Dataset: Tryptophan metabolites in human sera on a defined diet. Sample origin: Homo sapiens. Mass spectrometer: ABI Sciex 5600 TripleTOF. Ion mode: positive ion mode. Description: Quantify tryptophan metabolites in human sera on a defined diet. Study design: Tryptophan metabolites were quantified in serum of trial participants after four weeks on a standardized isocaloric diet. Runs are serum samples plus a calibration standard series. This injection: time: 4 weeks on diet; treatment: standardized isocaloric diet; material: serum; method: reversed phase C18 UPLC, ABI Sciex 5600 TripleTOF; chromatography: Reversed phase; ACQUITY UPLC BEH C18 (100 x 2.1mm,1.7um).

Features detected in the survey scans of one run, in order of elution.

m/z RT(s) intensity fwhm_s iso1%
313.177 384 1.9e2 21 -
283.147 384 1.8e2 11 -
215.043 384 1.0e2 16 -
235.122 384 9.2e1 23 -
218.129 384 8.3e1 28 -
191.125 384 7.8e1 21 -
142.100 384 7.1e1 14 -
253.207 384 6.3e1 14 -
130.076 387 5.5e2 7 -
188.088 387 4.9e2 14 -
133.113 387 2.9e2 16 -
179.123 387 2.7e2 9 -
146.074 387 1.9e2 9 -
222.101 387 1.2e2 14 -
161.111 387 8.1e1 14 -
275.190 387 6.6e1 14 -
219.124 387 5.7e1 18 -
221.174 387 5.4e1 16 -
205.002 389 3.8e2 7 -
255.149 389 3.4e2 16 -
221.106 389 8.9e1 18 -
153.142 389 8.4e1 28 -
245.915 389 7.5e1 23 -
270.305 389 7.2e1 25 -
158.169 389 5.0e1 14 -
211.153 391 2.7e2 16 -
134.083 391 1.0e2 25 -
155.017 391 5.7e1 60 -
132.015 391 5.0e1 21 -
64.003 391 4.9e1 16 -
171.012 393 4.4e2 12 -
236.192 393 3.5e2 28 -
87.050 393 3.3e2 12 -
153.105 393 2.5e2 14 -
230.123 393 1.7e2 9 -
210.134 393 1.1e2 25 -
255.257 393 1.1e2 25 -
118.948 393 7.1e1 41 -
172.011 393 6.4e1 23 -
182.980 393 5.0e1 21 -
245.164 396 5.5e2 18 -
108.053 396 6.6e1 12 -
225.981 396 4.6e1 30 -
100.120 396 3.2e1 14 -
125.106 398 1.9e2 11 -
139.088 398 1.8e2 14 -
258.913 398 9.9e1 18 -
113.045 398 9.8e1 46 -
61.011 398 9.7e1 48 -
68.998 398 6.4e1 51 -
83.055 398 5.6e1 28 -
75.048 398 5.3e1 14 -
197.105 400 9.1e1 11 -
132.974 400 6.9e1 46 -
72.085 400 4.5e1 18 -
167.121 403 3.7e2 14 -
109.110 403 2.7e2 9 -
257.169 403 1.6e2 23 -
113.069 403 1.5e2 18 -
265.132 403 1.0e2 34 -
87.950 403 1.0e2 16 -
86.102 403 1.0e2 21 -
144.009 403 7.6e1 30 -
158.097 403 7.5e1 41 -
122.071 403 3.7e1 28 -
173.097 405 6.5e2 9 -
155.084 405 5.9e2 14 -
146.073 405 5.1e2 9 -
109.073 405 1.2e2 14 -
116.080 405 5.5e1 51 -
183.120 407 4.6e2 9 -
347.243 407 3.9e2 14 -
237.135 407 3.3e2 14 -
225.135 407 2.5e2 21 -
215.045 407 2.0e2 11 -
271.183 407 1.9e2 14 -
325.257 407 1.8e2 16 -
251.153 407 1.7e2 37 -
165.107 407 1.3e2 41 -
191.051 407 9.0e1 18 -
141.996 407 5.5e1 23 -
208.152 410 2.5e2 18 -
209.100 410 1.4e2 25 -
195.141 410 8.1e1 12 -
270.309 410 5.7e1 18 -
85.034 410 4.5e1 23 -
223.087 410 3.6e1 18 -
139.123 412 3.6e2 9 -
188.088 412 2.4e2 16 -
138.141 412 2.0e2 18 -
121.110 412 1.8e2 21 -
99.052 412 1.2e2 51 -
96.052 412 1.2e2 14 -
90.953 412 9.0e1 34 -
267.148 414 5.2e2 9 -
285.163 414 2.5e2 16 -
228.183 414 9.0e1 21 -
391.329 416 4.3e2 21 -
208.964 416 4.0e2 14 -
251.210 416 3.7e2 14 -
